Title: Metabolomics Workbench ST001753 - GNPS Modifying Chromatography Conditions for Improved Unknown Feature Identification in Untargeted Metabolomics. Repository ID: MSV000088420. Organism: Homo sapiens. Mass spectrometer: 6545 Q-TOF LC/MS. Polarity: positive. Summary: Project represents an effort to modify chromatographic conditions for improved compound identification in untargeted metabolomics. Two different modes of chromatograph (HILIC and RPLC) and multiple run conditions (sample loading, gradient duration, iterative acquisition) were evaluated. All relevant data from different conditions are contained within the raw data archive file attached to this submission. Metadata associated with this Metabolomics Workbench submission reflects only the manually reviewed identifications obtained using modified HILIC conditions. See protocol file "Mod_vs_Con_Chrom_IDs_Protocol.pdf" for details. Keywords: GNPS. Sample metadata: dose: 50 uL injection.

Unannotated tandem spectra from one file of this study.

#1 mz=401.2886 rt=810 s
- s (20-100%): 86.1168 175.1425 199.2041 271.1996
- m (5-20%): 60.0741 70.0845 116.0923 156.1364 158.1152 227.1989 366.2715 384.2814
- w (0-5%): 112.1085 115.1082

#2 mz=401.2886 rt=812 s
- s (20-100%): 86.1167 175.1425 199.2040
- m (5-20%): 60.0740 70.0846 116.0923 158.1151 227.1992 271.1998 366.2709 384.2822
- w (0-5%): 115.1082 156.1368 176.1457

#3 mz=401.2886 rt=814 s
- s (20-100%): 86.1167 175.1424 199.2039 271.2000
- m (5-20%): 60.0740 70.0846 116.0922 156.1366 158.1152 227.1997 366.2712 384.2812
- w (0-5%): 112.1093 115.1089

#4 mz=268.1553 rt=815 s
- s (20-100%): 56.0677 72.1004 74.0798 98.1175 116.1290 145.0877 165.0781 191.0942 226.1309
- m (5-20%): 43.0709 44.0662 58.0835 250.1676
- w (0-5%): 91.0749

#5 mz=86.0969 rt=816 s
- s (20-100%): 41.0550 43.0708 44.0664
- m (5-20%): 45.0087 56.0680
- w (0-5%): 53.9569 57.0751 58.0841 70.0857

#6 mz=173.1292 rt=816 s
- s (20-100%): 44.0663 60.0628 86.1169
- m (5-20%): 42.0500 43.0710 54.0511 58.0838 70.0483 128.1285
- w (0-5%): 68.0681 69.0893 81.0890 110.1164 124.9868

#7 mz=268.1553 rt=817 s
- s (20-100%): 56.0676 72.1003 74.0798 98.1178 116.1288 145.0875 165.0779 191.0941 226.1307
- m (5-20%): 43.0708 58.0833 84.0646 110.0935 225.1229

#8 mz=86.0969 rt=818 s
- s (20-100%): 41.0551 43.0710 44.0665
- m (5-20%): 56.0674
- w (0-5%): 57.0748 58.0828

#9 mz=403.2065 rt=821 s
- s (20-100%): 70.0846 175.1425 272.1593 352.1483 369.1742 386.2002
- m (5-20%): 87.0755 112.1087 158.1158 184.0954 212.0905 229.1166 282.1430 368.1907

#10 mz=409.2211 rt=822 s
- s (20-100%): 225.1217 296.1583
- m (5-20%): 197.1271 208.0954 278.1486 297.1623
- w (0-5%): 110.0926 166.0847 195.1114 209.1264 226.1254 237.1211 350.2041 381.2463

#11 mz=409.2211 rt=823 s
- s (20-100%): 225.1218 296.1586
- m (5-20%): 110.0932 197.1269 208.0955 278.1482 297.1606
- w (0-5%): 166.0842 195.1110 226.1253 232.1413 237.1217 350.2034 381.2484

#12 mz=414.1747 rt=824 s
- s (20-100%): 70.0846 95.0817 110.0930 112.1085 158.1156 175.1427 272.1605 289.1848 397.1691
- m (5-20%): 115.1079 116.0926 238.1056 239.1365 292.1161

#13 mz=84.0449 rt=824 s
- s (20-100%): 56.0680
- m (5-20%): 41.0550 42.0503 55.0355 55.9522 55.9617 56.9605
- w (0-5%): 40.9863 44.0297 54.9540

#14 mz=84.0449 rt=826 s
- s (20-100%): 41.0553 56.0678
- m (5-20%): 42.0507 43.0707 51.9576 54.9552 55.0355 55.9519 55.9624 67.0730 69.0772
- w (0-5%): 44.0655 56.9611 66.0525

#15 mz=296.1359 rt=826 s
- s (20-100%): 95.0809 110.0932 152.1047 180.1000 197.1271 207.1125 208.0964 225.1214 232.1440
- m (5-20%): 44.0665 166.0827 179.1157 195.1093 216.1365

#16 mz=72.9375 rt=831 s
- s (20-100%): 55.9351 72.9374
- m (5-20%): 44.9954 57.0582
- w (0-5%): 41.0398 45.0156 55.0553 56.0579 56.9657 58.0604

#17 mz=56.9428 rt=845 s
- s (20-100%): 42.0350 56.9420
- m (5-20%): 43.0172
- w (0-5%): 55.0427

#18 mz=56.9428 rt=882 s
- s (20-100%): 42.0344 56.9426

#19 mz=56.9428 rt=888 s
- s (20-100%): 56.9424
- m (5-20%): 42.0344

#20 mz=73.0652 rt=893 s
- s (20-100%): 45.0344 55.9347
- m (5-20%): 41.0391 43.0187
- w (0-5%): 43.0310 43.0551 44.9951 55.0194 56.9650 57.0346 58.0412

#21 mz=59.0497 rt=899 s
- s (20-100%): 43.0181 59.0495
- m (5-20%): 41.0387 43.0421 44.0265

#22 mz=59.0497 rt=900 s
- s (20-100%): 43.0182 59.0495
- m (5-20%): 41.0393 44.0269
- w (0-5%): 42.0337

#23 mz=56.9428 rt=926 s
- s (20-100%): 56.9416
- m (5-20%): 42.0341
- w (0-5%): 41.0264

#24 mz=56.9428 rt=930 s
- s (20-100%): 42.0347 56.9416
- w (0-5%): 43.0169

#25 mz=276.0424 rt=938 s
- s (20-100%): 276.0393
- m (5-20%): 85.0305 120.0288 122.0689 124.0373 152.9743 162.0915 172.0944 183.9767 185.0751 201.9952 202.9899 215.0904 229.9831

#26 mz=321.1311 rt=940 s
- s (20-100%): 86.0313 130.0643 145.0161 189.0423 233.0695 259.0829 277.0943 321.1263
- m (5-20%): 70.0635 72.0814 85.0272 207.1087 303.1431 304.1418

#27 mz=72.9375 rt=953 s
- s (20-100%): 55.9345 72.9369
- m (5-20%): 42.0342 55.0543 56.0494 57.0574
- w (0-5%): 41.0269 43.9829 44.0499 44.9968 58.0609

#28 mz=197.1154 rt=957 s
- s (20-100%): 56.9423 70.0630 81.0340 82.9568 84.9369 95.0590 95.0860 100.0930 121.0636 126.1244 133.0187 134.9860 155.8573 164.9980

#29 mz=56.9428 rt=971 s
- s (20-100%): 56.9424
- m (5-20%): 54.0339
- w (0-5%): 41.0398

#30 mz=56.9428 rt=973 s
- s (20-100%): 56.9425
- m (5-20%): 42.0346
- w (0-5%): 41.0266

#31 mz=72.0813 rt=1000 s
- s (20-100%): 42.0343 55.0552 55.9353 56.0505 57.0576 72.0811
- m (5-20%): 43.0557 44.0500
- w (0-5%): 43.0183 55.9565

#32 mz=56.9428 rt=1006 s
- s (20-100%): 42.0341 56.9425

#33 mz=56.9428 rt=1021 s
- s (20-100%): 56.9422
- m (5-20%): 42.0345

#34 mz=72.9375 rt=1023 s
- s (20-100%): 55.9348 72.9372
- m (5-20%): 55.0544 57.0575
- w (0-5%): 43.0193 44.9914 56.0577

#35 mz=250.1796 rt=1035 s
- s (20-100%): 44.0502
- m (5-20%): 91.0538 107.0485 133.0646
- w (0-5%): 89.0199 94.9745 121.0638 145.0642 146.9886 155.1032 169.0482 183.1175 188.0418 203.0559

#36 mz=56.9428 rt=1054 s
- s (20-100%): 56.9426
- m (5-20%): 41.0388 42.0339

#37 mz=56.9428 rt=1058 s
- s (20-100%): 56.9425
- m (5-20%): 42.0337

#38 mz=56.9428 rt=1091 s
- s (20-100%): 42.0339 56.9417

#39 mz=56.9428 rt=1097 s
- s (20-100%): 41.0400 42.0345 56.9414

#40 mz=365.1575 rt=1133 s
- s (20-100%): 365.1566
- m (5-20%): 233.0702 277.0941 321.1222
- w (0-5%): 84.0455 112.0745 145.0170 175.1193 189.0423 215.0574 234.0699 259.0845 288.2004 303.1109

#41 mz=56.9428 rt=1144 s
- s (20-100%): 56.9424
- w (0-5%): 41.0271 42.0319

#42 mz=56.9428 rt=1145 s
- s (20-100%): 56.9425
- m (5-20%): 42.0344
- w (0-5%): 40.0263

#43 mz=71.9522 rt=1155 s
- s (20-100%): 42.0342 55.0552 56.0491 57.0576 71.9513
- m (5-20%): 44.0493 53.0386 55.9339 55.9576

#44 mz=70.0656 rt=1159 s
- s (20-100%): 43.0545 70.0656
- m (5-20%): 41.0395 42.0424
- w (0-5%): 41.2629 43.1833 56.0481 56.9342 57.9357

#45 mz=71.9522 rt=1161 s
- s (20-100%): 42.0343 55.0544 56.0498 57.0578 71.9514
- m (5-20%): 55.9343 55.9577
- w (0-5%): 43.9534 44.0505 57.1587

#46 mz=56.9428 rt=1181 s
- s (20-100%): 42.0342 56.9426

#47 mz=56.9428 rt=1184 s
- s (20-100%): 41.0386 56.9416
- m (5-20%): 42.0350

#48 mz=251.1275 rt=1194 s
- s (20-100%): 56.0487 57.0328 82.9589 85.0370 95.0451 113.0950 130.0633 131.0682 147.0197 193.0826 193.9656 207.0085 249.0925 251.1250

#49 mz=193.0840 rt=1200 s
- s (20-100%): 56.9646 57.0322 79.0524 106.0730 107.0863 109.0637
- m (5-20%): 67.0537 68.9437 84.9587 109.0144 165.0768
- w (0-5%): 116.8904 121.9906 132.9898

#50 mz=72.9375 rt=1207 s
- s (20-100%): 55.9348 72.9374
- m (5-20%): 57.0573
- w (0-5%): 42.0345 43.0316 44.9911 56.9640 58.0591

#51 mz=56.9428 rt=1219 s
- s (20-100%): 42.0348 56.9424
- m (5-20%): 54.9381

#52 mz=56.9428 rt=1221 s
- s (20-100%): 56.9423
- m (5-20%): 42.0350 54.0334
- w (0-5%): 40.0191 41.0382

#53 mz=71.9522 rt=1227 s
- s (20-100%): 42.0342 55.0546 55.9349 56.0503 57.0579 71.9516
- m (5-20%): 53.0389 55.9569
- w (0-5%): 40.9705 44.0497 55.0824

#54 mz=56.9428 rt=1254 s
- s (20-100%): 56.9426
- m (5-20%): 41.0263
- w (0-5%): 42.0346

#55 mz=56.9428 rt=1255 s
- s (20-100%): 42.0346 56.9418
- w (0-5%): 41.0252

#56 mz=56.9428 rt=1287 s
- s (20-100%): 56.9422
- m (5-20%): 42.0350 43.4555

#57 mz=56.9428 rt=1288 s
- s (20-100%): 56.9423
- m (5-20%): 42.0352
- w (0-5%): 43.0427

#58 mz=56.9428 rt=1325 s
- s (20-100%): 56.9422
- m (5-20%): 42.0338
- w (0-5%): 41.0274 43.0193 55.0534

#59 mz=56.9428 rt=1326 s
- s (20-100%): 56.9427
- m (5-20%): 42.0339

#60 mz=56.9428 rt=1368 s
- s (20-100%): 56.9426
- m (5-20%): 42.0337

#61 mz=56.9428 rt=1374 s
- s (20-100%): 56.9424
- w (0-5%): 42.0332

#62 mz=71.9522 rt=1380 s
- s (20-100%): 42.0343 55.0549 56.0493 57.0576 71.9522
- m (5-20%): 41.0388 43.0191 44.0497 53.0395 55.9349 55.9557 55.9809
- w (0-5%): 42.1683 45.9801

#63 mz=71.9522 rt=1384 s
- s (20-100%): 42.0343 55.0548 56.0499 57.0575 71.9520
- m (5-20%): 44.0502 55.9568
- w (0-5%): 40.0283 41.0387 55.9341 64.4633 70.0637

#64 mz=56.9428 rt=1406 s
- s (20-100%): 56.9414
- m (5-20%): 42.0347

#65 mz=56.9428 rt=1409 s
- s (20-100%): 55.9347 56.9426 56.9647
- m (5-20%): 56.0499

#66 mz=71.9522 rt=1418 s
- s (20-100%): 42.0344 55.0544 55.9342 56.0494 57.0574 71.9517
- m (5-20%): 44.0498 55.9569
- w (0-5%): 40.1345 56.6130 57.1337 63.4557

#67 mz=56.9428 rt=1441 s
- s (20-100%): 56.9425
- m (5-20%): 42.0338
- w (0-5%): 41.0375

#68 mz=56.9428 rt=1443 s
- s (20-100%): 56.9426
- m (5-20%): 42.0344
- w (0-5%): 54.9358

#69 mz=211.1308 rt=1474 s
- s (20-100%): 70.0634 143.0728 184.0168 211.1312
- m (5-20%): 55.0534 56.0493 56.9658 93.9766 100.9904 107.0836 135.9832 137.0030 151.0442 155.0822

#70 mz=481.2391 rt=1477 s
- s (20-100%): 194.0807 285.1243 286.1259 358.1629 386.1580 436.1940 464.1879
- m (5-20%): 195.0843 268.1169 282.1276 287.1337 376.1724 418.1852 453.2209

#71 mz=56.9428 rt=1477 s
- s (20-100%): 56.9422
- m (5-20%): 41.0274 42.0342 42.9547

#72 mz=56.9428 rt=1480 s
- s (20-100%): 42.0349 56.9422
- w (0-5%): 41.0389

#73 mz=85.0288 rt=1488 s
- s (20-100%): 40.9702 55.9347 56.9424
- m (5-20%): 44.9974 56.9645 57.0338 85.0279
- w (0-5%): 41.0390 43.0183

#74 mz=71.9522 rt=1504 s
- s (20-100%): 42.0346 55.0545 55.9578 57.0582 71.9525
- m (5-20%): 41.0384 43.0542 44.0494 44.9925 55.9343 56.0501

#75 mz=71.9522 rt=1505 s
- s (20-100%): 42.0345 56.0498 57.0574 71.9520
- m (5-20%): 43.9522 44.0503 55.0542 55.9345
- w (0-5%): 43.0542 55.9572 55.9963

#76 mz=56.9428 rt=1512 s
- s (20-100%): 55.9348 56.9425 56.9651
- m (5-20%): 56.0502
- w (0-5%): 55.9763 57.0473

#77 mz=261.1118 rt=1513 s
- s (20-100%): 95.0874 160.9882 203.0651 261.1122
- m (5-20%): 81.0660 86.0945 99.0420 120.0530 155.8769 159.0906 168.9247 202.0980 203.0368 211.8285

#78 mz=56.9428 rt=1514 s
- s (20-100%): 56.9424
- m (5-20%): 40.0267 42.0340

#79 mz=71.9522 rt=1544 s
- s (20-100%): 42.0343 55.0543 55.9339 56.0496 57.0581 71.9515
- m (5-20%): 44.0138 44.0499 53.0382 55.9570
- w (0-5%): 42.0656 42.2239 56.1629

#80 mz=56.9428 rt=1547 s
- s (20-100%): 56.9423
- w (0-5%): 42.0343

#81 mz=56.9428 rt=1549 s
- s (20-100%): 56.9424
- m (5-20%): 41.0277 42.0358

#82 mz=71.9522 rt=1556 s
- s (20-100%): 42.0346 44.0501 55.0548 57.0577 71.9519
- m (5-20%): 53.0388 55.9346 56.0489 70.0646
- w (0-5%): 42.1533 43.0549 44.7860

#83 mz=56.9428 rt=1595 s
- s (20-100%): 56.9421
- w (0-5%): 54.9370

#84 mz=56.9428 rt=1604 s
- s (20-100%): 56.9426
- m (5-20%): 42.0348

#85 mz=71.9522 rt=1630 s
- s (20-100%): 42.0339 55.0542 56.0498 57.0573 71.9519
- m (5-20%): 44.0135 53.0390 55.9349
- w (0-5%): 40.0743 40.1650 42.6408 44.0499 57.1892 57.2108

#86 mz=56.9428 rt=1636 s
- s (20-100%): 56.9421
- m (5-20%): 41.0403 42.0225 42.0347

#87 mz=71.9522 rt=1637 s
- s (20-100%): 42.0342 55.0543 55.9347 55.9574 56.0491 57.0579 71.9518
- m (5-20%): 41.0257 44.9921 53.0375
- w (0-5%): 41.0381 44.0495 55.3860 56.5076

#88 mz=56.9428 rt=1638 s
- s (20-100%): 56.9418
- m (5-20%): 40.0179 41.0386
- w (0-5%): 41.0246 42.0351

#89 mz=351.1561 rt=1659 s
- s (20-100%): 163.0865 190.0858 205.0966 206.1045 207.1117
- m (5-20%): 127.0382 148.0757 162.0867 164.0939 187.0843 188.0704 191.0815
- w (0-5%): 177.0994 179.1167

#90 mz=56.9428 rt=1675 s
- s (20-100%): 56.9426
- w (0-5%): 42.0332

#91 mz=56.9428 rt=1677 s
- s (20-100%): 42.0348 56.9421
